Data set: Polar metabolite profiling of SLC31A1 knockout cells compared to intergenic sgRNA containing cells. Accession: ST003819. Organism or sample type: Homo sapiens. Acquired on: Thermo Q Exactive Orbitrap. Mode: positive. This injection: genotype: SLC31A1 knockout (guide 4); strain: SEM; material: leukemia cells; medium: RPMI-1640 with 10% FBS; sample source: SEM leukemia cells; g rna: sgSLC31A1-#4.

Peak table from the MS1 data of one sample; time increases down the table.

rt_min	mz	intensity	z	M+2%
11.90	465.033	2.3e5	-	-
11.91	123.040	2.0e6	1	17
11.91	164.067	1.3e6	1	15
11.91	195.025	1.3e6	-	-
11.91	165.051	2.9e5	-	-
11.91	82.014	2.6e5	-	-
11.91	221.029	2.4e5	-	-
11.93	208.045	9.5e5	-	-
11.93	238.055	4.4e5	-	-
11.93	181.061	3.9e5	-	-
11.93	236.051	3.3e5	-	-
11.93	285.060	2.2e5	-	-
11.95	310.087	6.6e5	-	-
11.95	228.196	4.7e5	-	-
11.95	313.175	3.1e5	-	-
11.95	303.071	2.9e5	-	-
11.97	307.077	8.4e5	-	-
11.97	268.066	4.6e5	-	-
11.97	318.045	2.6e5	-	-
11.99	619.165	8.7e5	1	-
12.03	244.045	1.0e6	-	-
12.03	147.029	1.0e6	-	-
12.03	197.092	1.0e6	-	-
12.03	212.084	4.7e5	-	-
12.03	241.118	4.1e5	-	-
12.03	212.087	4.1e5	-	-
12.03	312.128	3.4e5	-	-
12.03	383.217	2.7e5	-	-
12.05	207.050	5.5e5	-	-
12.05	161.044	4.3e5	-	-
12.05	129.018	3.7e5	-	-
12.05	506.942	3.6e5	-	-
12.05	189.039	3.2e5	-	-
12.05	85.028	2.8e5	-	-
12.05	375.055	2.8e5	-	-
12.07	216.050	2.2e6	1	-
12.07	484.975	2.0e6	1	-
12.07	330.081	1.0e6	1	-
12.07	502.002	9.8e5	-	-
12.07	198.040	6.6e5	-	-
12.07	375.102	6.1e5	-	-
12.07	229.032	3.6e5	-	-
12.07	89.023	3.3e5	-	-
12.07	218.102	2.2e5	-	-
12.09	290.050	9.2e5	-	-
12.09	547.972	2.7e5	-	-
12.11	394.097	5.8e5	-	-
12.11	230.990	5.4e5	-	-
12.11	263.087	4.0e5	-	-
12.11	321.092	2.5e5	-	-
12.13	261.071	4.3e5	-	-
12.15	444.031	5.9e5	-	-
12.15	245.077	2.7e5	-	-
12.17	320.061	3.4e5	-	-
12.18	324.092	1.7e6	1	-
12.18	243.011	2.2e5	-	-
12.20	294.082	2.0e6	1	-
12.20	322.076	1.4e6	1	-
12.20	271.045	3.7e5	-	-
12.22	212.106	4.1e5	-	-
12.22	160.076	3.1e5	-	-
12.22	201.039	2.4e5	-	-
12.24	264.071	2.3e6	1	-
12.26	171.029	5.9e5	-	-
12.26	271.056	5.7e5	-	-
12.28	156.085	2.7e5	-	-
12.34	205.034	1.4e6	-	-
12.34	223.045	2.9e5	-	-
12.34	505.958	2.3e5	-	-
12.36	240.071	2.0e6	1	-
12.36	483.991	1.3e6	1	-
12.36	189.160	8.9e5	-	-
12.36	206.066	5.4e5	-	-
12.36	261.000	4.6e5	-	-
12.36	368.082	3.5e5	-	-
12.36	269.061	3.4e5	-	-
12.38	241.045	2.3e5	-	-
12.42	350.071	4.0e5	-	-
12.48	331.077	5.2e5	-	-
12.49	301.066	7.1e5	-	-
12.49	228.050	3.3e5	-	-
12.49	422.092	2.7e5	-	-
12.49	369.249	2.4e5	-	-
12.51	273.021	2.9e5	-	-
12.53	332.061	4.0e5	-	-
12.55	377.069	3.3e5	-	-
12.57	247.045	4.7e5	-	-
12.59	259.129	1.5e6	-	-
12.59	244.045	6.4e5	-	-
12.61	375.102	3.1e5	-	-
12.63	229.118	2.3e6	1	-
12.63	263.087	1.3e6	1	-
12.63	338.071	5.5e5	-	-
12.63	86.060	5.3e5	-	-
12.63	344.048	3.1e5	-	-
12.63	347.058	2.3e5	-	-
12.65	328.075	1.4e6	1	-
12.65	208.045	1.0e6	-	-
12.65	343.027	6.9e5	1	-
12.71	116.071	4.6e5	-	-
